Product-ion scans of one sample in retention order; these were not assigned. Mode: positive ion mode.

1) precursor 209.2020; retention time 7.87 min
191.1259:100 182.2344:57 149.0631:33 167.1853:30 139.1638:22 151.1398:16 153.1431:16 192.2379:16 163.0982:16 135.1430:10 113.0708:7 181.1165:6 168.1020:4 133.0653:3

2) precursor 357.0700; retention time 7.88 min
268.9935:100 339.2127:51 268.0262:33 267.0551:28 297.1933:23 340.1571:18 209.1416:16 269.9881:14 287.0568:13 296.3094:12 321.2849:12 283.1733:11 311.2205:10 113.1419:10

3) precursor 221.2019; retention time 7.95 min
203.1725:100 179.1548:15 204.1176:15 161.2018:13 163.1733:12 165.1483:11 123.0491:7 164.0776:7 193.1926:7 113.1458:6 135.1286:6 133.1742:5 177.1949:5 147.0346:4

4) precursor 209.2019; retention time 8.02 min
191.0744:100 182.2053:31 167.0694:28 149.0263:25 139.1334:24 152.1428:17 151.1388:16 153.1868:12 192.1972:12 163.1206:12 123.1672:6 135.1010:5 121.1533:4 113.0954:4

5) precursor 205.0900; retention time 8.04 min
149.0669:100 163.0511:67 187.1007:55 159.1524:50 177.1691:24 123.1661:19 135.1691:16 163.9430:13 145.0979:12 118.9968:5 136.1513:3 197.9856:3 160.1190:3 82.1153:2

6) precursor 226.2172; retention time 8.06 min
167.1177:100 100.0944:92 86.0944:62 166.0705:58 208.0981:55 141.0317:47 168.1387:14 209.1246:13 184.1696:6 180.2040:6 136.1722:5 198.0704:5 124.1666:4 190.1790:4

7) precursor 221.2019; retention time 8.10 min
203.2105:100 163.1978:23 204.1931:20 193.0281:17 149.1875:8 159.1318:8 177.1949:7 125.0287:5 147.1948:4 162.1527:4 180.0252:4 113.1033:3

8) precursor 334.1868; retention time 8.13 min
317.2228:100 101.1225:45 97.0920:39 169.0514:38 171.1367:37 316.2187:32 113.0844:28 109.1487:28 149.0674:26 115.0598:21 167.1767:19 299.2884:14 111.1227:14 131.1219:13

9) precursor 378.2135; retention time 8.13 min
99.0440:100 115.0760:66 111.0809:55 131.0706:47 101.0597:38 319.2016:37

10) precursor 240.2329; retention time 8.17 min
100.0954:100 181.2284:72 222.1187:35 141.1282:33 164.1500:25 223.2384:21 180.1528:19 123.1417:14 194.1029:14 182.2276:8 155.1613:7 140.1184:6 154.0470:6 212.1934:5

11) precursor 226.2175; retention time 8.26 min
167.1953:100 100.1282:85 86.0854:79 208.1729:70 166.1255:67 141.1519:46 209.1887:24 150.1533:22 165.1505:9 184.0717:7 179.9260:6 194.1215:6 197.1780:3 122.1356:2

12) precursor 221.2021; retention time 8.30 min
203.1435:100 163.1658:18 193.2413:18 179.1567:14 204.2399:14 161.1373:9 165.1705:8 162.0579:6 149.1951:6 123.1423:5 113.1086:5 125.1608:5 156.9090:5 189.1200:4

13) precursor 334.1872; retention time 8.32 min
317.2323:100 316.2918:43 101.0829:42 97.0615:36 113.0495:34 171.1186:32 115.0890:32 169.1455:29 109.1120:25 149.1199:22 99.0241:21 167.1440:20 299.1201:19 157.0976:16

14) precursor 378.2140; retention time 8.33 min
99.0441:100 97.0651:99 123.0806:89 141.0916:79 113.0597:73 115.0760:66 360.2872:53 318.2155:53 147.1449:43 166.0981:42

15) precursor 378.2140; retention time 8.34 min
361.2668:100 360.3470:91 318.0687:65 320.3269:59 195.2087:46 343.2800:44 99.0750:40 248.1718:39 115.0928:34 139.1254:28 336.3845:28 113.0662:26 141.1786:25 157.1820:24

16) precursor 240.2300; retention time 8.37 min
222.1998:100 164.1618:84 223.1906:81 141.1648:75 194.1424:49 182.2102:35 134.1763:19 140.1597:19 208.2672:19 150.1596:19 178.2180:16 138.0999:16 183.1480:14 212.2260:14

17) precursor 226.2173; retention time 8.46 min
167.1194:100 100.1219:71 208.2145:50 166.1163:37 141.0491:36 150.0801:25 168.1331:17 123.0785:16 209.2158:14 180.1461:8 165.0929:6 169.1085:5 194.1157:5 138.1609:5

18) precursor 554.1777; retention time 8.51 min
537.3401:100 371.0249:69 536.4019:43 494.2170:28 519.2615:20 469.1010:17 535.2814:16 509.7549:15 496.2627:12 493.1745:9 495.2316:8 287.2247:7 518.4174:6 548.0659:6

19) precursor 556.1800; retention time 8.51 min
133.0861:100 177.1122:61 268.7327:41 207.0341:40 241.2041:39 122.8541:38 397.1175:37 452.3546:37 368.1812:37 100.0830:35 168.1872:35 134.0843:35 347.9184:35 251.2777:34

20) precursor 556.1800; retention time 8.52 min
539.3444:100 538.2690:23 371.1634:14 496.8896:12 373.1609:10 537.4937:10 547.2606:9 471.0680:9 521.2242:8 495.7711:8 498.2213:7 512.6784:7 548.2044:7 352.8546:4

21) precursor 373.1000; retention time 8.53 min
357.0689:100 287.0080:95 268.9969:43 285.0111:22 286.0108:15 267.0003:12 283.0501:6 268.0021:5 301.0589:4 341.0384:4 270.9771:4 336.1188:2

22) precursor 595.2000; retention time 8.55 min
142.1791:100 135.8875:99 277.9113:97 158.8751:91 286.8668:87 157.9497:82 162.9051:81 231.9351:76

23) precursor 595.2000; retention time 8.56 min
577.3517:100 537.3033:59 535.2873:45 534.6542:31 576.3696:28 551.2543:26 507.3889:19 519.2384:18 511.1665:13 513.1312:13 437.1853:13 578.2606:12 481.3077:11 407.2921:11

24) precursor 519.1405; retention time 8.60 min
281.0523:100 299.0634:77 149.0456:53 415.0393:27 344.9779:22 326.9675:17 341.0211:16 147.0659:14 221.0856:10 300.1040:8 422.4274:7 124.8976:7 223.0636:6 97.9680:6

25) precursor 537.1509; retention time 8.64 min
520.1645:100 519.4018:73 479.2178:60 477.2589:51 504.1202:40 528.1681:35 518.6090:21 449.1656:17 493.1873:14 463.1064:14 437.1605:13 281.9881:11 407.3004:10 435.4038:10

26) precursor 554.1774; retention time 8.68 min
371.1392:100 537.2066:42 519.3554:25 536.5314:15 466.1601:7 518.5271:7 493.5297:7 548.3386:5 494.5541:5 535.6325:5 510.3701:4 310.3745:3 537.8365:3 405.4991:3

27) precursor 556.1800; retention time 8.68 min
539.4011:100 373.1201:62 538.3734:35 521.2548:32 371.3044:23 537.4251:20 372.2288:18 493.1329:12 423.3643:11 495.1216:10 496.1085:9 443.0237:8 470.2605:7 496.8387:7

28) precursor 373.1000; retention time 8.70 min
357.0688:100 287.0079:90 268.9970:48 285.0112:20 286.0108:13 266.9989:12 283.0500:7 301.0614:7 268.0016:5 341.0376:4 270.9774:4 192.9711:3 283.2674:3 149.0452:3

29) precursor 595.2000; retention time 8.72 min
577.4138:100 537.2998:95 535.2290:76 536.2020:41 534.1962:32 551.2181:31 465.3911:28 576.5526:28 507.3167:27 531.6539:23 559.3520:23 407.2466:23 578.3553:22 253.1415:21

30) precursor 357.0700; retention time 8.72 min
269.0525:100 267.9490:32 266.9905:28 287.0547:25 339.3399:16 286.1042:13 341.0411:13 270.1633:9 321.1577:8 113.0806:6 283.1252:6 271.0445:5 297.2565:5 288.0094:4

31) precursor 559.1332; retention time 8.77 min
541.3997:100 550.0724:91 542.4276:27 499.2516:20 501.2335:14 551.0544:10 515.0678:10 540.5026:10 485.2560:9 471.3023:9 523.2908:8 427.2753:8 371.2176:7 498.3567:6

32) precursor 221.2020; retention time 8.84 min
203.1958:100 179.0792:18 163.1425:17 161.1239:16 175.0634:15 193.1126:11 113.0020:10 204.0726:8 133.1021:8 177.1770:7 125.1583:6 111.0689:6 162.0717:5 159.1089:5

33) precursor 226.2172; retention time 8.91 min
166.1328:100 208.1884:66 150.1351:35 180.2203:20 168.2063:18 127.0871:10 184.1673:7 125.1596:6 144.0627:5 136.1517:5 163.1782:4 138.1277:4 154.1538:4 142.1487:3

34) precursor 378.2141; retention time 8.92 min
97.0646:100 99.0438:79 141.0913:73 115.0759:70 318.2117:58 113.0601:54 360.2146:47 297.1367:39 111.0438:36 139.0095:34 334.6548:33 112.1473:31

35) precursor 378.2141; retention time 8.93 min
361.2770:100 360.2898:99 99.0612:40 343.1740:34 318.1098:34 111.1421:28 97.1265:27 248.1195:25 157.0645:22 115.1050:21 101.1010:21 320.1777:16 292.9081:14 337.1364:13

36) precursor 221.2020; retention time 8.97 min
203.1217:100 175.1999:29 161.1536:20 204.1532:15 193.1229:13 165.1779:11 111.1413:7 133.1783:7 159.0651:6 151.1464:6 136.1493:5 123.1017:5 149.1449:4 177.2003:4

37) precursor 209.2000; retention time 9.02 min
191.1195:100 167.0890:31 149.0166:27 152.1322:25 151.1293:18 139.1806:15 192.1769:15 100.1307:10 153.1833:10 112.9887:9 163.1225:8 135.1421:7 177.1995:6 124.1584:5

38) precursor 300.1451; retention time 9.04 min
283.1823:100 282.2372:49 241.1313:18 240.2032:11 258.9631:6 254.1796:6 255.1832:5 264.1833:5

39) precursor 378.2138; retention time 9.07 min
99.0446:100 97.0653:94 123.0802:70 141.0930:68 113.0603:60 318.2145:56 115.0757:49 236.1580:43

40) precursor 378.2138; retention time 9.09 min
378.2177:100 360.2607:51 361.2191:32 319.1587:13 317.9026:11 343.2270:10 157.1347:10 320.1265:9 115.1214:9 248.1494:9 101.1402:9 99.1009:8 315.1133:7 334.2544:6

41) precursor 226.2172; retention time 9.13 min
167.1906:100 166.1618:77 208.1472:47 141.0791:42 209.1438:21 123.1608:16 184.1766:11 169.1710:9 180.1004:8 198.2057:6 142.1430:5 143.1591:5 194.1292:5 152.1428:4

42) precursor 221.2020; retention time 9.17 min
203.1544:100 161.1291:28 163.1730:26 175.1756:23 179.1748:21 165.2042:8 204.1880:7 177.1703:6 193.2073:6 113.1391:6 109.0604:5 150.1653:5 125.1674:5 135.1694:4

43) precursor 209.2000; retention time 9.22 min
191.0970:100 167.0320:38 149.1000:28 152.1433:26 192.2267:16 151.0391:16 139.1532:13 163.1740:13 181.0280:10 100.0920:8 113.1255:7 173.1258:6 124.1594:5 123.1290:5

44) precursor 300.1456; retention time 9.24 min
283.2491:100 282.2121:57 241.1903:12 254.1833:7 255.2074:6 240.2041:6 257.9441:6 256.0052:5 242.0705:5 243.1746:5 237.2931:5 239.2961:4 215.0349:4 264.1813:4

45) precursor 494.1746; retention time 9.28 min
445.1108:100 476.5083:67 477.2069:66 475.5598:29 433.2818:16 459.2050:15 436.2265:14 458.2219:11 435.1952:9 407.3321:9 437.0759:8 485.1589:7 409.2160:7 451.2342:7

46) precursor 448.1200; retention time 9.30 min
344.0168:100 362.0274:82 343.0174:52 149.0451:34 361.0261:31 342.0190:31 150.0444:17 151.0421:15 360.0313:14 147.0664:10 327.9859:7 226.0431:7 341.0240:6 327.8875:6

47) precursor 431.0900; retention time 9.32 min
342.9848:100 342.0148:19 340.9891:16 360.9870:14 431.0881:10 359.0743:2

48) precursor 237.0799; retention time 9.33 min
219.2416:100 179.2093:29 191.0960:15 177.1845:13 220.1644:11 194.9870:10 161.1924:6 152.1459:6 201.2255:5 123.1317:4 138.1724:4 172.1991:4 159.1974:4 209.1126:3

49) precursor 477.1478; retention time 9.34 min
459.3350:100 460.2469:37 419.1832:33 417.1668:26 403.2603:15 418.1107:11 433.0880:11 441.4682:10 431.2350:9 357.0002:9 468.8878:8 389.2709:7 329.2668:7 271.1806:7

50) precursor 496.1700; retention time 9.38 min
479.4211:100 478.2685:37 411.1122:13 438.3417:12 436.1626:10 437.0685:9 283.1591:8 460.2308:7 452.0438:7 461.3379:7 487.8367:6 455.0659:6 432.9755:5 402.8141:4

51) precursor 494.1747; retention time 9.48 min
477.3394:100 476.2686:76 475.2733:35 433.4115:22 435.2387:21 434.2757:20 409.0813:19 459.2952:14 436.1438:12 407.2782:11 458.2482:9 283.2892:9 448.1793:9 285.1796:8

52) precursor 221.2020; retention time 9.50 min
203.1531:100 175.1869:24 179.0313:17 161.1034:17 193.2240:15 109.0963:10 111.1436:9 159.1923:6 125.0106:6 165.1893:5 177.1804:5 204.1338:4 151.1387:4 97.1130:3

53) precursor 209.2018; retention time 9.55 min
191.0776:100 167.0561:34 182.1998:27 148.9966:25 152.1157:14 139.1726:14 151.0655:12 152.9944:10 100.0974:8 163.1970:6 124.0950:6 113.1080:5 135.1482:5 173.1724:4

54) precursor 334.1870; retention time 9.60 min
317.2294:100 334.1826:45 97.0733:37 169.1990:37 316.2949:33 113.1193:25 101.1050:24 157.1328:23 123.1028:23 109.1045:22 115.1260:19 149.1488:17 99.0968:17 111.1078:14

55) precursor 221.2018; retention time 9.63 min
203.1030:100 161.0871:32 163.1425:25 179.1552:19 204.0698:13 137.1667:12 121.1506:9 133.0602:8 180.0620:8 193.1897:7 177.2223:7 109.1344:6 189.0772:6 119.1198:5

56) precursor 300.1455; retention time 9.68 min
283.2325:100 282.2779:44 241.1344:16 265.2743:8 240.1172:7 237.0681:6 254.2446:6 264.2934:5

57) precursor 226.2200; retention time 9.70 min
226.2192:100 167.1712:30 166.1004:23 208.1537:13 141.1520:12 209.1469:8 180.2183:3 169.1842:3 154.1548:2 71.9243:2 198.1732:1 173.0883:1 184.1175:1 126.1619:1

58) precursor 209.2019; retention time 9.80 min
191.0777:100 149.0676:34 167.1342:24 152.1466:20 192.1619:16 151.1124:14 163.1343:11 153.0519:10 139.1083:9 124.1335:9 173.1114:6 135.1243:5 177.1758:5 121.1638:3

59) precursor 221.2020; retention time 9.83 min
203.1693:100 161.1886:19 193.1750:19 163.1868:18 175.1297:17 179.1816:13 177.1368:12 204.1693:11 109.0949:7 125.0424:7 113.1013:6 189.1431:5 133.1134:4 178.1801:4

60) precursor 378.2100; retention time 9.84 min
97.0652:100 99.0442:97 113.0595:62 101.0596:51 227.2200:40 305.9349:40 115.1045:39 91.1008:39 123.0781:38

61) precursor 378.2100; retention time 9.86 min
361.1332:100 360.1991:95 115.0985:44 343.2396:31 248.1590:27 99.1308:27 319.0291:24 123.0795:22 97.1341:20 318.0805:19 321.2113:19 113.1377:19 157.0592:18 101.1369:18

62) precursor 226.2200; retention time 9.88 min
167.1672:100 100.1223:76 208.1672:45 166.1444:41 141.1818:39 150.0574:24 209.0578:22 123.1109:17 168.1963:14 184.1949:9 193.0468:6 198.1347:6 182.9514:4 151.1454:3

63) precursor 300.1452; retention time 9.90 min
300.1409:100 283.1960:15 282.2231:8 241.1158:2 242.0615:1 194.1703:1 211.1960:1 212.0561:1 284.1832:1 204.1066:1 153.9909:1 254.0918:1 265.1444:1 257.2063:1

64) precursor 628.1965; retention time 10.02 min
371.2336:100 593.2477:76 223.0721:58 611.5009:50 445.2253:28 610.6738:24 568.4069:14 355.1533:13 577.0438:10 609.5103:8 389.2114:8 224.7614:8 591.9369:6 207.0292:6

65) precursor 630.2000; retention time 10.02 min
612.3593:100 595.1738:99 373.1456:98 223.0396:77 372.1160:63 371.0258:54 225.0482:45 545.0466:44 224.0862:34 208.8896:34 613.1700:30 447.0188:28 240.8972:25 513.5801:24

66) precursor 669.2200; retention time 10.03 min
651.2819:100 609.4190:88 611.2598:59 625.3535:57 483.3367:43 652.1633:38 584.1623:37 539.4291:36 537.3679:32 397.2556:30 608.4472:28 595.2629:28 633.2852:27 177.0191:27

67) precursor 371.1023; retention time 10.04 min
285.0109:100 267.0001:54 355.0713:53 281.0522:11 149.0455:8 299.0629:7 268.9791:4 339.0406:4

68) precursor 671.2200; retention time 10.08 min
653.3597:100 567.2190:81 611.3062:70 541.3225:70 483.1929:64 654.4203:61 613.1701:61 569.0481:36 425.2124:32 371.2479:31 513.4485:30 588.9351:29 469.2323:27 499.2665:25

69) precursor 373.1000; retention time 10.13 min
357.0691:100 287.0081:97 268.9972:48 285.0109:23 286.0108:16 267.0006:13 283.0495:11 268.0002:7 149.0459:4 270.9760:3 301.0580:3 341.0396:3 141.0452:2 275.2740:2

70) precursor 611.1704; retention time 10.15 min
356.0704:100 593.5751:76 354.9924:57 553.2996:56 551.2243:52 592.9115:24 481.2487:23 555.4135:22 567.0886:21 537.2227:18 425.1943:18 523.3257:17 479.1304:17 491.3181:17

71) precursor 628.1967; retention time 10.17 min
371.0896:100 223.1119:48 445.2206:35 593.2595:34 611.2661:11 355.1534:7 592.6406:6 568.3842:6 610.4025:5 207.0349:5 297.0999:5 427.3995:4 225.1884:4 280.9478:4

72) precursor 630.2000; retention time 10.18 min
595.2719:100 373.0336:44 447.1665:34 223.1048:30 613.2209:26 594.0491:24 371.2515:21 536.2975:16 372.1574:16 223.9556:16 446.1981:15 355.0650:14 225.2496:14 402.4401:12

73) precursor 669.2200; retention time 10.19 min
609.3186:100 611.1621:60 539.2026:51 537.4818:45 651.4015:42 379.2705:33 623.3159:33 581.2224:30 353.1359:30 411.1575:30 585.0325:29 403.1929:26 652.2665:26 593.4282:25

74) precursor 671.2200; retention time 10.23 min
653.4543:100 613.2948:60 611.2269:39 541.2621:37 583.1219:35 467.1710:29 654.5493:29 608.1978:28 337.1293:23 577.5322:22 662.5737:20 543.4711:19 425.1511:18 293.1484:17

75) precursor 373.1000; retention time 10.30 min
357.0694:100 287.0074:41 268.9991:21 321.1439:9 265.7421:9 106.0854:8 290.2095:7

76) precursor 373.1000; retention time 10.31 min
357.0856:100 355.0944:14 356.2068:8 313.1949:8 317.2424:4 299.1931:3 315.0931:3 338.3085:2

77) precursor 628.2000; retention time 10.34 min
611.5233:100 543.1827:29 610.6125:28 570.3284:27 415.3659:25 568.1164:19 584.2299:10 593.3923:10 498.7547:8 619.2925:8 498.1281:8 349.0832:8 552.5528:8 338.2702:7

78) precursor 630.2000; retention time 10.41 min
545.1667:100 612.2421:97 613.4512:86 569.9005:58 595.2916:54 594.0643:37 529.2403:30 500.2692:26 439.7152:25 585.5878:22 377.1777:22 600.2909:21 469.3128:20 331.1173:20

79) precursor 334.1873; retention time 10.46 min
317.1627:100 113.0162:38 171.0670:37 97.0505:35 101.0581:33 169.0847:32 115.0581:28 299.2907:25 122.9736:24 157.1371:22 99.0671:20 274.1158:18 257.2344:18 204.1375:16

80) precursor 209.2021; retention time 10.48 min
191.0735:100 149.0712:45 167.1644:36 182.2222:34 192.2423:19 151.1039:17 139.1725:17 181.1925:12 124.1438:12 163.1889:11 153.1580:8 109.0988:8 135.1659:5 123.0916:4

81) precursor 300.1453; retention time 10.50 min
283.1916:100 282.1605:39 241.1060:12 240.0698:10 265.2332:8 272.0696:7 237.2144:4

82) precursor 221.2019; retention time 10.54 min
203.1488:100 163.1106:34 161.1127:32 193.2047:27 179.1561:19 204.1458:16 137.0890:13 177.1333:9 164.1977:7 161.9980:7 123.1125:7 97.1302:6 151.1197:6 113.1175:6

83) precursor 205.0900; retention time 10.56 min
187.2032:100 149.1841:89 163.2032:51 177.1105:47 161.0801:39 145.1278:24 109.1335:19 121.1143:15 123.0647:10 203.0812:9 131.0516:8 148.1695:7 95.0209:7 144.0157:7

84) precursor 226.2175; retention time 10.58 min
167.1600:100 166.1665:80 86.0804:76 208.2249:54 141.1452:46 150.1898:25 209.2029:19 123.1421:13 180.1687:10 194.1767:7 122.0789:6 127.1254:6 169.1012:6 198.1590:6

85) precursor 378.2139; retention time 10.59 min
97.0652:100 99.0438:76 131.0695:72 128.9532:64 262.0481:60 141.0926:59 107.0870:45 157.0867:43 283.0599:39

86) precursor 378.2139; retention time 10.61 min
361.2063:100 360.2596:78 113.1537:37 343.2768:25 99.1032:24 111.0979:22 337.0595:21 292.9371:19 248.1962:18 157.0195:16 141.1660:13 169.1513:12 319.1393:11 267.1120:10

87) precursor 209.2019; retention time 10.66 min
191.1329:100 149.0757:40 182.2236:31 152.1600:17 139.1617:16 151.1681:11 135.1762:9 163.1461:8 181.1577:7 153.1514:6 113.1438:6 177.0884:3 125.1120:2

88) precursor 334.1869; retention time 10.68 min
317.1744:100 171.0797:39 101.0934:36 316.2723:34 169.1108:27 149.0148:26 115.1008:26 109.0740:23 167.1299:19 113.1085:18 299.1553:17 111.1322:16 157.0359:15 155.1418:14

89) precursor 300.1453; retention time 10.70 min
300.1489:100 283.1505:15 282.1613:7 241.1752:1 264.2533:1 240.2437:1 258.0654:1 183.1062:1

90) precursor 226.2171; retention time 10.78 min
100.0849:100 86.0877:85 166.1224:81 208.1136:77 209.1590:39 150.1189:36 123.0588:11 152.1770:10 169.2181:8 193.1492:7 194.2327:7 155.1855:6 143.1255:4 138.0888:4

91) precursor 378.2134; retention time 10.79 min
99.0442:100 97.0650:99 123.0804:98 115.0756:81 245.8002:79 360.2201:76 304.1234:72 293.1024:69 360.1147:68 350.1529:64 262.0502:64 174.9800:57 326.2413:56 238.2677:55

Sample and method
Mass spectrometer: LTQ Velos ETD
This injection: run type: blank; method: LC-MS/MS lipidomics, positive mode
Title: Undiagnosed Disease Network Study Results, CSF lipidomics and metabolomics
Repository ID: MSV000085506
